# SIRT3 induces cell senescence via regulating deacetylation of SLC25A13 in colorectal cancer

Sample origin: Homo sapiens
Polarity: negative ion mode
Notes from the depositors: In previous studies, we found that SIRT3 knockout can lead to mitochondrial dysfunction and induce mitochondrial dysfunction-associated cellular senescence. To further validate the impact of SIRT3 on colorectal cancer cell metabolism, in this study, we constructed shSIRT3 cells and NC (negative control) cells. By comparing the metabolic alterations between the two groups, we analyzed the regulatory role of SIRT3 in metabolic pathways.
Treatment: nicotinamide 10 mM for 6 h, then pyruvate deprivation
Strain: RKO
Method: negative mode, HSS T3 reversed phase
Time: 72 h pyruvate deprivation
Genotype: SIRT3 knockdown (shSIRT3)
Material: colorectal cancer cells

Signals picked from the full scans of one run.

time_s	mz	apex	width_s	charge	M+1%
829	188.8567	2.4e5	12	-	-
829	381.7848	2.2e5	8	-	-
829	305.7637	2.0e5	5	-	-
829	329.8369	1.9e5	9	-	-
829	133.9217	1.9e5	8	-	-
830	416.7022	2.4e6	4	1	33
830	132.9215	2.1e6	7	-	-
830	257.8552	2.0e6	8	-	-
830	287.7745	1.8e6	4	1	22
830	256.8450	1.8e6	5	-	-
830	199.8493	1.8e6	7	-	-
830	297.7318	1.7e6	5	-	-
830	234.8184	1.6e6	4	-	-
830	113.9243	1.4e6	9	-	-
830	145.9217	1.3e6	6	-	-
830	314.7827	1.3e6	5	-	-
830	387.6994	1.0e6	4	-	-
830	100.9240	8.6e5	9	-	-
830	299.7289	8.3e5	5	-	-
830	333.7797	8.0e5	6	1	20
830	189.8493	7.7e5	10	-	-
830	212.9093	7.4e5	5	-	-
830	259.8545	7.2e5	9	-	-
830	488.6330	6.4e5	3	-	-
830	142.9271	6.1e5	6	-	-
830	306.7483	5.9e5	8	-	-
830	184.9143	5.6e5	10	-	-
830	246.8625	5.6e5	10	-	-
830	361.7747	5.6e5	5	-	-
830	236.8156	5.5e5	5	-	-
830	606.0718	5.4e5	10	1	32
830	357.7802	5.4e5	5	-	-
830	201.8573	5.4e5	5	-	-
830	414.7073	5.2e5	4	-	-
830	196.8931	5.2e5	13	-	-
830	200.8498	5.0e5	5	-	-
830	378.7768	4.7e5	11	-	-
830	433.7042	4.2e5	8	-	-
830	205.8595	4.1e5	11	-	-
830	97.9294	4.1e5	9	-	-
830	244.8474	4.0e5	5	-	-
830	338.7594	4.0e5	5	-	-
830	171.9689	3.9e5	6	-	-
830	257.8452	3.8e5	5	-	-
830	320.7730	3.7e5	6	-	-
830	258.8552	3.6e5	9	-	-
830	275.8228	3.4e5	10	-	-
830	384.7642	3.3e5	5	-	-
830	283.7800	3.2e5	4	-	-
830	335.9105	3.1e5	4	-	-
830	406.6734	3.0e5	6	-	-
830	183.9325	3.0e5	4	-	-
830	174.8622	2.9e5	7	-	-
830	98.9372	2.8e5	5	-	-
830	323.7513	2.6e5	5	-	-
830	198.8628	2.6e5	5	-	-
830	374.7823	2.4e5	10	-	-
830	264.8579	2.4e5	8	-	-
830	358.7803	2.4e5	4	-	-
830	388.7986	2.4e5	9	-	-
830	315.7814	2.3e5	5	-	-
830	228.8523	2.3e5	8	-	-
830	423.6758	2.1e5	7	-	-
830	335.7676	2.0e5	7	-	-
830	262.8575	1.9e5	14	-	-
830	318.8152	1.9e5	6	-	-
831	161.9118	2.4e6	6	-	-
831	233.8545	5.9e5	10	-	-
831	273.8260	5.6e5	9	-	-
831	379.7849	4.7e5	12	-	-
831	333.7674	4.4e5	10	-	-
831	129.9344	4.3e5	9	-	-
831	220.8476	2.6e5	9	-	-
831	206.8229	2.5e5	11	-	-
831	96.8358	2.4e5	7	-	-
831	162.9119	2.4e5	6	-	-
831	350.7703	1.9e5	4	-	-
832	249.8475	8.8e5	6	-	-
832	278.8398	7.2e5	6	-	-
832	251.8446	5.4e5	6	-	-
833	259.8764	6.4e5	12	-	-
833	323.0271	3.1e5	24	-	-
833	231.8813	2.7e5	11	-	-
833	261.8734	2.3e5	11	-	-
833	286.8955	2.3e5	5	-	-
834	204.8622	2.5e5	42	-	-
835	146.9640	3.4e5	19	-	-
836	631.9357	1.4e6	11	1	30
837	187.8719	5.0e5	49	-	-
837	219.8611	2.5e5	44	-	-
839	122.0340	3.4e5	15	-	-
839	82.0279	2.8e5	34	-	-
839	93.0075	1.9e5	20	-	-
840	125.0337	5.1e5	30	-	-
840	136.0497	4.1e5	22	-	-
840	107.0232	3.7e5	23	-	-
840	148.0498	3.2e5	17	-	-
840	134.0341	2.8e5	21	-	-
840	140.0447	2.8e5	21	-	-
840	164.0447	2.5e5	16	-	-
840	155.0444	2.4e5	24	-	-
840	108.0184	2.4e5	23	-	-
840	127.0494	2.0e5	21	-	-
843	241.9101	3.5e5	48	-	-
844	103.9183	2.0e6	29	-	-
844	96.0072	3.8e5	33	-	-
844	137.0337	3.5e5	34	-	-
844	98.9471	2.3e5	17	-	-
844	123.0181	2.3e5	27	-	-
847	84.0072	7.5e5	26	-	-
847	113.0337	4.9e5	27	-	-
847	86.0229	2.8e5	32	-	-
847	129.0286	2.4e5	37	-	-
847	152.0447	2.2e5	25	-	-
847	139.0130	2.2e5	47	-	-
849	141.0287	5.2e5	27	-	-
849	169.0237	1.9e5	15	-	-
851	99.0181	4.1e5	42	-	-
851	101.0225	1.8e6	50	-	-
858	103.0018	2.4e5	37	-	-
860	96.9677	1.6e6	76	-	-
860	91.0018	8.7e5	55	-	-
861	130.0127	2.4e5	27	-	-
861	118.0127	2.1e5	36	-	-
869	116.9266	2.1e6	9	-	-
871	103.9183	1.9e6	17	1	3
882	134.0453	1.7e6	9	-	-
883	101.0225	1.9e6	5	-	-
884	103.9183	1.9e6	9	-	-
884	91.0018	1.3e6	24	-	-
888	101.0225	1.7e6	5	-	-
893	101.0225	1.8e6	5	-	-
893	134.0453	1.6e6	8	-	-
894	91.0018	1.8e6	7	-	-
894	122.0228	1.3e6	90	-	-
